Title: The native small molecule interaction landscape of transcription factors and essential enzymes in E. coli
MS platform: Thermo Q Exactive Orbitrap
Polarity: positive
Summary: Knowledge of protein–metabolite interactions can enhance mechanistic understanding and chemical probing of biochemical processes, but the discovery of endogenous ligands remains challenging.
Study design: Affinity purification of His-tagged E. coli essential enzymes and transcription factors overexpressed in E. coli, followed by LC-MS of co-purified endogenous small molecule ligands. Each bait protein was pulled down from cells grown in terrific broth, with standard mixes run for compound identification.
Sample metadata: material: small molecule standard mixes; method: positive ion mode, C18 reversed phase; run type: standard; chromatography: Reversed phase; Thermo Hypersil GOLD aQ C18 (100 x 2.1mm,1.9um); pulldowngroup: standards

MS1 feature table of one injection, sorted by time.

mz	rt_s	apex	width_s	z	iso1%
531.386	408	3.5e4	8	-	-
481.284	409	1.7e5	6	-	-
403.240	409	1.6e5	4	-	-
476.329	409	1.0e5	5	-	-
511.295	409	9.2e4	5	-	-
467.353	409	7.5e4	66	-	-
504.359	409	6.4e4	5	-	-
523.471	409	4.2e4	16	-	-
309.278	409	4.0e4	8	-	-
430.914	410	1.8e5	8	-	-
362.926	410	1.3e5	8	-	-
353.285	410	1.1e5	60	-	-
457.314	411	4.7e4	9	-	-
425.410	412	5.3e4	11	-	-
298.310	413	6.4e4	6	-	-
309.240	413	3.9e4	6	-	-
439.264	414	6.5e4	6	-	-
435.345	414	6.2e4	25	-	-
428.393	414	4.6e4	29	-	-
335.219	414	3.4e4	6	-	-
437.288	415	2.0e5	6	-	-
370.322	415	1.4e5	53	-	-
410.314	415	5.4e4	54	-	-
295.152	415	4.1e4	22	-	-
293.136	415	4.0e4	12	-	-
167.143	415	3.6e4	22	-	-
367.356	415	3.5e4	12	-	-
329.242	416	1.4e5	6	-	-
401.342	416	1.4e5	8	-	-
386.334	416	8.8e4	87	-	-
279.194	416	3.9e4	12	-	-
623.470	417	1.9e5	5	-	-
407.185	417	1.4e5	7	-	-
403.251	417	1.3e5	6	-	-
402.243	417	1.1e5	5	-	-
337.203	417	1.1e5	6	-	-
519.439	417	1.0e5	12	-	-
489.428	417	9.1e4	12	-	-
366.222	417	8.7e4	5	-	-
444.254	417	8.5e4	6	-	-
417.211	417	8.2e4	5	-	-
355.213	417	7.1e4	5	-	-
243.232	417	6.5e4	8	-	-
337.183	417	6.4e4	8	-	-
369.228	417	6.3e4	5	-	-
658.292	417	5.9e4	12	-	-
516.320	417	5.7e4	18	-	-
354.326	417	5.5e4	55	-	-
467.801	417	4.0e4	11	-	-
185.154	417	3.4e4	7	-	-
251.164	417	3.3e4	8	-	-
438.344	418	3.7e4	13	-	-
401.327	419	6.1e4	43	-	-
397.311	420	1.6e5	7	-	-
321.315	420	1.4e5	8	-	-
427.057	420	1.1e5	8	-	-
494.350	420	1.0e5	5	-	-
383.294	420	9.3e4	7	-	-
551.502	420	6.9e4	32	-	-
247.169	420	4.4e4	25	-	-
806.508	421	1.7e5	4	-	-
623.386	421	1.0e5	5	-	-
361.328	421	9.5e4	4	-	-
497.423	421	4.0e4	10	-	-
253.180	421	4.0e4	9	-	-
221.190	421	4.0e4	19	-	-
169.122	421	3.5e4	21	-	-
626.215	422	1.7e5	5	1	63
387.347	422	1.0e5	4	-	-
507.477	422	7.2e4	10	-	-
467.372	422	6.1e4	5	-	-
369.336	423	1.9e5	6	-	-
419.337	423	1.9e5	38	-	-
497.149	423	1.2e5	10	1	36
223.133	423	3.9e4	16	-	-
309.278	423	3.8e4	16	-	-
609.260	424	2.0e5	5	1	38
351.305	424	1.7e5	16	-	-
553.531	424	5.2e4	6	-	-
269.284	424	5.1e4	22	-	-
351.325	424	4.3e4	31	-	-
373.351	424	4.2e4	10	-	-
235.206	424	4.0e4	10	-	-
533.492	424	3.8e4	10	-	-
177.091	424	3.4e4	7	-	-
427.360	425	1.4e5	51	-	-
533.454	425	6.9e4	11	-	-
343.173	425	4.8e4	14	-	-
525.488	425	4.5e4	10	-	-
457.314	425	4.5e4	10	-	-
321.278	425	4.1e4	14	-	-
668.465	425	3.9e4	7	-	-
325.236	425	3.7e4	25	-	-
555.307	426	1.4e5	5	-	-
577.217	426	1.4e5	5	-	-
309.105	426	1.3e5	5	-	-
550.382	426	1.2e5	5	-	-
535.346	426	1.1e5	5	-	-
787.598	426	9.3e4	7	1	78
367.338	426	7.8e4	57	-	-
671.618	426	7.5e4	37	-	-
225.149	426	4.3e4	24	-	-
394.353	426	3.5e4	7	-	-
355.272	426	3.4e4	14	-	-
647.422	427	2.2e5	7	1	45
345.319	427	1.9e5	51	-	-
372.347	427	1.6e5	17	-	-
293.245	427	1.4e5	9	-	-
460.363	427	1.2e5	4	-	-
657.603	427	9.0e4	31	-	-
672.621	427	5.4e4	8	-	-
367.357	427	4.3e4	6	-	-
655.621	427	4.2e4	4	-	-
193.131	428	5.4e4	7	-	-
442.408	428	4.5e4	28	-	-
163.148	428	3.6e4	16	-	-
551.516	429	2.1e5	12	1	35
384.337	429	1.3e5	54	-	-
366.372	429	9.6e4	6	-	-
573.497	429	6.3e4	17	-	-
186.149	429	4.4e4	36	-	-
644.494	429	4.0e4	11	-	-
433.352	430	1.1e5	28	-	-
360.336	430	9.4e4	33	-	-
420.340	430	5.3e4	30	-	-
565.522	431	6.0e4	10	-	-
275.164	431	4.9e4	33	-	-
695.443	432	9.9e4	5	-	-
241.252	432	4.7e4	8	-	-
295.152	432	4.2e4	7	-	-
577.518	432	3.9e4	9	-	-
219.138	432	3.7e4	9	-	-
609.292	434	1.3e5	7	-	-
658.605	434	4.8e4	17	-	-
183.138	434	4.2e4	9	-	-
413.363	435	1.2e5	104	1	33
429.373	435	6.7e4	8	-	-
671.468	435	4.9e4	6	-	-
197.117	435	4.7e4	6	-	-
335.183	435	4.5e4	28	-	-
782.938	435	4.1e4	7	-	-
405.304	436	8.8e4	6	-	-
701.430	436	8.5e4	4	-	-
696.475	436	7.7e4	4	-	-
233.153	436	5.1e4	11	-	-
389.268	436	4.6e4	53	-	-
508.545	436	4.1e4	8	-	-
291.194	436	3.9e4	7	-	-
193.159	436	3.8e4	6	-	-
561.486	437	1.2e5	13	-	-
421.329	437	8.3e4	34	-	-
443.298	437	6.9e4	39	-	-
251.164	437	5.2e4	31	-	-
283.115	437	4.4e4	24	-	-
512.504	437	3.9e4	8	-	-
247.241	437	3.6e4	7	-	-
693.525	438	2.1e5	78	1	32
647.458	438	2.1e5	20	1	51
647.422	438	1.8e5	6	1	54
642.630	438	1.4e5	7	-	-
510.064	438	8.6e4	33	-	-
395.334	438	6.8e4	86	-	-
334.171	438	4.9e4	107	-	-
299.258	438	4.6e4	44	-	-
325.272	438	4.3e4	9	-	-
169.122	438	4.2e4	25	-	-
366.324	439	9.9e4	26	-	-
362.926	439	8.5e4	25	-	-
653.547	439	6.0e4	9	-	-
624.643	439	5.9e4	18	-	-
513.268	439	5.0e4	18	-	-
221.190	439	4.2e4	26	-	-
282.221	440	5.2e4	39	-	-
303.309	440	4.5e4	9	-	-
562.489	440	3.7e4	5	-	-
379.282	441	5.6e4	9	-	-
347.183	441	4.6e4	5	-	-
309.326	442	9.1e4	21	-	-
325.163	442	5.5e4	15	-	-
335.219	442	3.9e4	9	-	-
651.651	443	2.1e5	20	1	52
239.095	443	1.8e5	6	-	-
605.300	443	1.5e5	9	1	47
649.401	443	1.2e5	8	-	-
903.903	443	9.8e4	22	1	90
269.283	443	5.4e4	12	-	-
281.266	443	4.6e4	20	-	-
223.133	443	4.3e4	26	-	-
299.061	444	2.0e5	9	-	-
295.103	444	1.7e5	6	-	-
660.533	444	1.5e5	119	1	54
666.687	444	1.2e5	20	1	44
310.300	444	1.0e5	53	-	-
281.051	444	1.0e5	7	-	-
225.043	444	1.0e5	8	-	-
398.353	444	7.3e4	64	-	-
794.650	444	6.9e4	110	-	-
431.373	444	6.9e4	66	-	-
439.340	444	5.7e4	58	-	-
467.801	444	5.5e4	42	-	-
304.941	444	5.0e4	9	-	-
567.536	444	4.7e4	12	-	-
197.117	444	4.6e4	6	-	-
238.083	444	4.6e4	8	-	-
531.475	444	4.5e4	8	-	-
291.273	444	4.0e4	13	-	-
519.138	445	1.2e5	5	-	-
549.523	445	6.9e4	11	-	-
575.501	445	6.8e4	12	-	-
942.581	446	1.3e5	5	-	-
469.329	446	1.2e5	9	-	-
601.529	446	8.0e4	27	-	-
836.326	446	6.4e4	12	-	-
161.096	446	4.9e4	46	-	-
446.163	446	4.6e4	14	-	-
271.226	446	4.5e4	23	-	-
579.547	447	2.1e5	14	-	-
447.346	447	2.0e5	13	1	35
603.507	447	8.3e4	14	-	-
439.263	447	8.2e4	4	-	-
714.504	447	5.9e4	66	-	-
253.180	447	5.2e4	21	-	-
307.189	447	5.0e4	84	-	-
477.391	447	4.8e4	4	-	-
281.210	447	4.2e4	26	-	-
155.107	447	4.2e4	57	-	-
668.447	449	1.2e5	8	1	61
167.034	449	4.4e4	10	-	-
160.953	449	4.3e4	16	-	-
340.004	449	6.0e4	13	-	-
191.107	449	4.5e4	49	-	-
701.589	451	1.5e5	4	1	50
696.270	451	9.6e4	4	-	-
636.533	451	6.6e4	119	-	-
425.362	451	5.8e4	14	-	-
453.355	451	4.9e4	27	-	-
628.498	451	4.8e4	36	-	-
675.291	451	4.7e4	5	-	-
584.561	451	4.5e4	8	-	-
337.272	451	4.3e4	16	-	-
430.914	452	2.0e5	6	-	-
158.964	452	1.2e5	6	-	-
301.292	452	1.1e5	70	-	-
774.355	452	8.8e4	13	-	-
379.393	452	8.1e4	16	-	-
580.550	452	7.9e4	14	-	-
582.529	452	7.1e4	18	-	-
568.565	452	7.0e4	25	-	-
383.370	452	6.8e4	90	-	-
736.401	452	6.3e4	13	-	-
287.276	452	6.0e4	18	-	-
781.458	453	1.4e5	17	1	43
368.388	453	7.6e4	5	-	-
424.378	453	7.3e4	4	-	-
611.599	453	4.9e4	8	-	-
755.570	453	4.8e4	36	-	-
888.983	453	4.2e4	19	-	-
325.272	453	3.8e4	7	-	-
327.337	454	8.5e4	30	-	-
769.585	454	6.8e4	101	-	-
607.564	454	5.3e4	12	-	-
782.939	454	4.6e4	9	-	-
262.237	454	3.5e4	9	-	-
513.268	455	4.6e4	29	-	-
245.099	456	4.1e4	11	-	-
503.455	457	1.7e5	9	1	43
780.634	457	4.6e4	17	-	-
531.407	458	1.1e5	6	-	-
939.516	458	4.7e4	5	-	-
609.260	459	1.2e5	4	-	-
321.277	459	1.0e5	11	-	-
253.252	459	4.5e4	29	-	-
586.438	460	1.5e5	5	-	-
603.532	460	8.7e4	10	-	-
284.331	460	6.7e4	56	-	-
297.082	460	5.2e4	18	-	-
250.188	460	5.0e4	13	-	-
297.131	460	4.5e4	52	-	-
249.257	460	4.4e4	16	-	-
640.231	461	1.4e5	6	-	-
655.317	462	1.5e5	5	-	-
670.437	462	1.2e5	7	1	44
381.188	462	4.3e4	10	-	-
161.096	462	4.1e4	24	-	-
193.131	463	1.2e5	11	-	-
449.361	463	6.3e4	15	-	-
330.336	463	6.2e4	58	-	-
245.078	463	6.1e4	12	-	-
683.435	463	5.6e4	6	-	-
443.140	464	1.4e5	6	-	-
295.103	464	1.4e5	5	-	-
517.159	464	9.1e4	4	-	-
281.050	464	7.7e4	7	-	-
698.499	464	7.4e4	4	-	-
225.043	464	7.3e4	6	-	-
642.408	464	6.4e4	5	-	-
903.740	464	6.3e4	110	-	-
253.111	464	6.0e4	4	-	-
698.471	464	6.0e4	5	-	-
225.149	464	5.7e4	60	-	-
265.216	464	4.9e4	60	-	-
269.284	464	4.7e4	7	-	-
264.873	464	4.1e4	8	-	-
247.169	464	4.1e4	9	-	-
712.487	465	7.6e4	5	-	-
614.572	465	7.1e4	15	-	-
726.502	465	6.4e4	4	-	-
669.450	465	6.1e4	16	-	-
573.521	465	5.4e4	4	-	-
207.174	465	5.0e4	48	-	-
215.089	465	4.6e4	13	-	-
221.190	465	4.2e4	8	-	-
607.391	466	1.5e5	15	1	48
335.255	466	5.8e4	58	-	-
281.266	466	5.2e4	22	-	-
283.115	466	4.8e4	43	-	-
309.241	466	4.4e4	9	-	-
658.292	467	9.2e4	5	-	-
343.172	467	8.1e4	46	-	-
295.115	467	6.2e4	72	-	-
467.875	467	4.5e4	28	-	-
760.233	469	2.1e5	5	1	34
677.334	469	2.1e5	5	1	26
305.303	469	5.7e4	50	-	-
495.489	469	5.7e4	5	-	-
617.548	469	5.3e4	5	-	-
223.094	469	4.1e4	11	-	-
368.388	470	6.4e4	5	-	-
327.288	470	4.8e4	30	-	-
201.073	470	3.9e4	14	-	-
239.200	471	5.3e4	111	-	-
279.194	471	4.9e4	63	-	-
241.705	471	4.9e4	20	-	-
249.258	471	4.2e4	12	-	-
609.557	472	2.2e5	16	1	39
430.914	472	1.9e5	13	-	-
643.372	472	1.7e5	15	1	50
521.529	472	1.7e5	7	1	40
362.926	472	1.2e5	22	-	-
428.381	472	9.8e4	81	-	-
623.386	472	9.6e4	4	-	-
607.579	472	9.4e4	23	-	-
631.538	472	8.2e4	20	-	-
327.307	472	7.9e4	110	-	-
287.276	472	6.5e4	8	-	-
245.078	472	4.9e4	24	-	-
679.451	472	4.7e4	4	-	-
531.387	472	4.6e4	39	-	-
417.346	472	4.4e4	6	-	-
283.299	472	3.8e4	16	-	-
350.946	473	5.4e4	38	-	-
235.205	473	4.4e4	11	-	-
169.122	473	3.9e4	20	-	-
165.127	473	3.7e4	8	-	-
484.472	474	1.0e5	19	-	-
655.317	474	6.7e4	4	-	-
283.226	474	4.1e4	6	-	-
323.146	475	5.0e4	44	-	-
355.272	475	4.0e4	11	-	-
368.334	475	3.7e4	8	-	-
193.159	476	4.1e4	22	-	-
409.311	476	3.6e4	10	-	-
223.205	477	4.6e4	40	-	-
191.179	477	4.5e4	19	-	-
260.044	477	3.9e4	9	-	-
327.178	478	3.9e4	9	-	-
355.173	478	3.6e4	10	-	-
185.154	478	3.5e4	12	-	-
347.183	479	4.5e4	12	-	-
459.404	479	4.0e4	9	-	-
714.250	480	6.9e4	5	-	-
579.546	480	6.5e4	24	-	-
494.191	480	4.3e4	19	-	-
279.120	480	3.4e4	16	-	-
271.226	481	4.7e4	40	-	-
258.279	481	4.1e4	16	-	-
451.327	481	3.7e4	9	-	-
335.219	481	3.6e4	12	-	-
175.026	481	3.4e4	9	-	-
192.972	482	5.5e4	90	-	-
254.247	483	1.0e5	8	-	-
381.188	483	4.9e4	19	-	-
167.143	483	4.3e4	13	-	-
337.272	483	3.9e4	12	-	-
629.191	484	1.3e5	5	-	-
567.555	484	9.5e4	6	-	-
630.192	484	9.1e4	6	-	-
221.084	484	6.0e4	4	-	-
540.546	484	5.3e4	11	-	-
281.137	484	5.3e4	136	-	-
223.133	484	4.5e4	32	-	-
193.131	484	4.4e4	10	-	-
247.169	484	3.8e4	18	-	-
353.340	486	5.5e4	12	-	-
310.237	486	4.3e4	10	-	-
683.349	489	1.3e5	6	-	-
327.326	489	9.5e4	6	-	-
737.574	489	5.0e4	9	-	-
294.957	489	4.0e4	20	-	-
371.334	490	1.0e5	85	-	-
